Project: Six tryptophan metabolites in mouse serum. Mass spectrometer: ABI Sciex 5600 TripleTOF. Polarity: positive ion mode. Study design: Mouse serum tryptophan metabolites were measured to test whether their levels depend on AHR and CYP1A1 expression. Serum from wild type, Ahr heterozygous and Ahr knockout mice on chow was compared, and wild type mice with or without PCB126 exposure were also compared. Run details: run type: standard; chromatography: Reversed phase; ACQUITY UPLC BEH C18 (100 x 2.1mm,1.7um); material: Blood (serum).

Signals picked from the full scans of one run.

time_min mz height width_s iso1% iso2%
7.30 299.150 4.9e2 16 - -
7.30 165.074 2.3e2 16 - -
7.30 135.080 1.7e2 13 - -
7.30 171.100 1.3e2 16 - -
7.30 125.096 1.1e2 34 - -
7.30 183.101 6.1e1 16 - -
7.30 195.122 4.4e1 18 - -
7.30 123.096 4.2e1 34 - -
7.34 229.141 2.6e2 21 - -
7.34 211.094 1.8e2 16 - -
7.34 349.183 1.4e2 10 - -
7.34 215.126 1.3e2 23 - -
7.34 108.961 7.7e1 10 - -
7.34 185.081 4.5e1 18 - -
7.38 356.283 7.4e1 21 - -
7.43 679.352 4.1e2 16 - -
7.43 414.273 1.1e2 26 - -
7.43 267.117 7.8e1 10 - -
7.47 147.068 6.4e2 8 - -
7.47 199.094 2.4e2 23 - -
7.47 336.128 2.0e2 21 32 -
7.47 115.963 1.7e2 16 - -
7.47 221.114 1.3e2 39 - -
7.47 84.994 1.1e2 88 - -
7.47 226.951 8.5e1 54 - -
7.47 97.955 5.1e1 21 - -
7.47 56.964 4.3e1 96 - -
7.51 140.068 6.9e2 73 - -
7.51 146.059 5.5e2 10 - -
7.51 393.296 1.9e2 34 - -
7.51 371.314 1.6e2 18 - -
7.51 255.057 1.6e2 23 - -
7.51 81.937 1.4e2 57 - -
7.51 216.097 1.1e2 23 - -
7.51 117.958 1.0e2 26 - -
7.51 285.881 9.3e1 49 - -
7.51 285.132 9.2e1 49 - -
7.51 181.085 9.2e1 44 - -
7.51 139.075 4.8e1 36 - -
7.56 150.128 1.5e2 16 - -
7.56 393.210 1.4e2 21 - -
7.56 355.110 1.3e2 26 - -
7.56 218.112 9.0e1 18 - -
7.56 114.091 7.7e1 80 - -
7.56 239.127 7.1e1 67 - -
7.56 237.111 7.0e1 28 - -
7.56 184.885 6.7e1 21 - -
7.60 197.080 6.9e1 39 - -
7.60 223.132 6.5e1 10 - -
7.60 59.049 5.3e1 26 - -
7.64 251.128 1.5e2 13 - -
7.64 80.049 7.4e1 44 - -
7.64 234.096 7.3e1 23 - -
7.64 120.969 5.7e1 16 - -
7.64 177.054 5.4e1 47 - -
7.64 178.124 4.9e1 16 - -
7.69 384.310 3.8e2 10 - -
7.69 261.130 2.4e2 23 - -
7.69 310.113 2.0e2 21 - -
7.69 145.955 1.8e2 16 - -
7.69 436.341 1.4e2 13 - -
7.69 87.923 1.4e2 13 - -
7.69 275.160 1.3e2 26 - -
7.69 386.149 1.1e2 21 - -
7.69 223.095 1.0e2 18 - -
7.69 211.131 7.1e1 23 - -
7.73 332.097 7.1e1 26 - -
7.73 209.944 5.5e1 18 - -
7.73 70.991 4.9e1 62 - -
7.77 69.044 3.5e1 23 - -
7.81 163.075 1.7e2 117 - -
7.81 243.883 5.5e1 10 - -
7.81 207.100 4.4e1 21 - -
7.86 321.130 5.1e2 10 - -
7.86 363.076 1.2e2 23 - -
7.86 359.202 6.9e1 21 - -
7.86 365.137 6.8e1 23 - -
7.90 253.908 9.9e1 36 - -
7.90 536.169 9.7e1 13 - -
7.90 351.098 9.6e1 21 - -
7.90 293.858 9.0e1 18 - -
7.90 299.145 8.2e1 26 - -
7.90 239.160 7.3e1 16 - -
7.90 305.153 7.0e1 23 - -
7.90 94.965 6.5e1 26 - -
7.90 77.343 6.2e1 18 - -
7.90 115.939 5.3e1 23 - -
7.90 135.926 4.9e1 36 - -
7.90 169.085 4.5e1 16 - -
7.94 329.157 3.3e2 10 - -
7.94 313.142 3.0e2 10 - -
7.94 161.096 2.9e2 10 - -
7.94 236.167 2.7e2 52 - -
7.94 237.145 2.2e2 13 - -
7.94 249.183 2.1e2 13 - -
7.94 184.984 2.1e2 16 - -
7.94 685.152 1.6e2 26 - -
7.94 119.086 1.4e2 31 - -
7.94 136.060 1.4e2 18 - -
7.94 301.141 1.3e2 41 - -
